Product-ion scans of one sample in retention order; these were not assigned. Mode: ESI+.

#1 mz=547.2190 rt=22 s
Large [20-100%]: [136.9405	202.9699	218.9435	284.9728	300.9463	382.9477	448.9752	464.9533	529.2162	530.1923	547.2184]
Small [0-20%]: [120.9671	341.1159	512.1775]

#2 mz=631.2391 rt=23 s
Large [20-100%]: [299.1407	302.9428	466.9472	513.2106	532.9877	631.2400]
Small [0-20%]: [202.9698	220.9424	284.9731	286.9689	300.9448	450.9806	532.9227	548.9501]

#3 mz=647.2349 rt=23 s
Large [20-100%]: [136.9413	218.9457	284.9732	300.9443	302.9454	318.9219	400.9219	464.9540	466.9503	482.9230	546.9516	548.9555	629.2291	647.2354]

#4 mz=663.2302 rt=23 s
Large [20-100%]: [136.9404	218.9429	220.9419	300.9451	302.9434	316.9228	318.9195	400.9198	464.9478	480.9227	482.9267	498.8990	564.9310	580.8970]

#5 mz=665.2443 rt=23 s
Large [20-100%]: [315.0992	315.1339	333.1099	443.1495	485.0840	564.9330	566.9369	587.2132	647.2386	665.2442]
Small [0-20%]: [233.0928	300.9458	529.2170	547.2220]

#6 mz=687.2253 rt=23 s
Large [20-100%]: [292.8722	294.8698	310.8446	316.9167	392.9084	392.9515	483.1434	488.8382	490.8315	490.9294	588.8018	588.9115	687.2277]
Small [0-20%]: [212.9718]

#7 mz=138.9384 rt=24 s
Large [20-100%]: [138.9393]
Small [0-20%]: [94.9288]

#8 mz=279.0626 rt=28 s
Large [20-100%]: [136.9778	149.0238	158.9965	180.9656	201.0471	279.0625]
Small [0-20%]: [78.9408	94.9305	98.9776	196.8687	205.0848	219.0206	235.0646	237.0877]

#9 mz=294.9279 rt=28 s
Large [20-100%]: [136.9407	212.8449	294.9299]

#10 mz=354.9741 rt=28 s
Large [20-100%]: [309.0068	354.9740]
Small [0-20%]: [136.9363	143.0841	160.0620	247.0900	272.9464	294.9353	294.9885]

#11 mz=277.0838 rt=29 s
Large [20-100%]: [277.0834]
Small [0-20%]: [157.0539	167.0694	193.0862	193.1005	208.1087]

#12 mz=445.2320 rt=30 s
Large [20-100%]: [59.0632	445.2347]
Small [0-20%]: [59.0756	195.0371	251.1876	253.0971]

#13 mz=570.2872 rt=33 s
Large [20-100%]: [195.0357	570.2867]
Small [0-20%]: [116.9681]

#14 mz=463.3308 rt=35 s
Large [20-100%]: [269.1935	302.1884	376.2600	463.3268]
Small [0-20%]: [88.0812	195.0458	209.1238	267.1937	268.1890	292.2174	293.1960	296.0082	384.9673	407.1012]

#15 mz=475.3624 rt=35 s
Large [20-100%]: [376.2594	415.2085	475.3647]
Small [0-20%]: [59.0634	100.1133	292.2078	414.1965	414.9614	433.2169	457.1404]

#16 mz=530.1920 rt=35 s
Large [20-100%]: [341.1128	530.1909]
Small [0-20%]: [264.1089	295.1105	296.0878	323.1071	326.0922	342.0954	409.1339	410.1590	428.1490	472.1822	494.1631	512.1840]

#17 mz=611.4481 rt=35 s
Large [20-100%]: [219.1739	376.2592	611.4525]
Small [0-20%]: [376.2863	398.2368]

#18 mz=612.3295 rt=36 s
Large [20-100%]: [195.0354	237.0825	612.3358]
Small [0-20%]: [116.9678	376.2568	377.2652	551.2324]

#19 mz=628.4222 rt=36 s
Large [20-100%]: [253.1677	555.0934	611.1555	628.4180]
Small [0-20%]: [208.1115	423.0031]

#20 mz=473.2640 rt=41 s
Large [20-100%]: [59.0642	473.2650]
Small [0-20%]: [116.9689	195.0377	237.0852	279.0935	373.1709	390.9713	391.0026	394.9720	413.0403	413.0957	429.0866	432.1707]

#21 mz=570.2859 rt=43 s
Large [20-100%]: [195.0360	570.2880]
Small [0-20%]: [116.9687]

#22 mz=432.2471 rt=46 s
Large [20-100%]: [238.0858	331.1324	387.1941	391.1664]
Small [0-20%]: [116.9696	175.0172	195.0360	196.0369	214.9591	237.0841	390.9740	391.2108	396.2985	415.2083]

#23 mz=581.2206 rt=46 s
Large [20-100%]: [195.0361	581.2261]
Small [0-20%]: [116.9678]

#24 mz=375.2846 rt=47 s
Large [20-100%]: [85.0415	185.1292	314.9861	375.2849]
Small [0-20%]: [146.8778	148.8889	195.0376	216.9528	232.9839	250.9966	293.0033	315.0103	334.0201	358.1953]

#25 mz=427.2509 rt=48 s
Large [20-100%]: [59.0639]
Small [0-20%]: [217.0287	232.9879	366.9311	367.0701	367.1095	409.1763	409.2796	410.2180]

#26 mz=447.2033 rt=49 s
Large [20-100%]: [447.2061]
Small [0-20%]: [147.1190	165.0327	195.0351	241.0685	297.1260	297.1553	331.1319	353.1895	387.1940	391.1435	405.9432	429.0007	429.0201]

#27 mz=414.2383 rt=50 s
Large [20-100%]: [313.1272	414.2406]
Small [0-20%]: [233.9881	294.0061	369.1842]

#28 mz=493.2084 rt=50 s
Large [20-100%]: [331.1315	395.1051	433.1535	451.1660	493.2101]
Small [0-20%]: [175.0150	231.0734	275.0739	369.1882	377.0880	387.1884]

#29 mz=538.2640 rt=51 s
Large [20-100%]: [395.1094	451.1647	493.2107]
Small [0-20%]: [117.9709	195.0391	196.0446	275.0625	331.1322	377.0888	387.1968	387.2240	395.0995	433.1465	433.1632]

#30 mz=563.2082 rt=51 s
Large [20-100%]: [195.0356]
Small [0-20%]: [59.0654	116.9683	268.9487	371.0480	502.9290	563.2085]

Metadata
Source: Homo sapiens
Study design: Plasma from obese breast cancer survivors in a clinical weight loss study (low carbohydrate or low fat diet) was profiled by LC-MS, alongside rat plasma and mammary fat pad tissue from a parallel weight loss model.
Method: QTOF positive mode
Material: plasma
Dataset: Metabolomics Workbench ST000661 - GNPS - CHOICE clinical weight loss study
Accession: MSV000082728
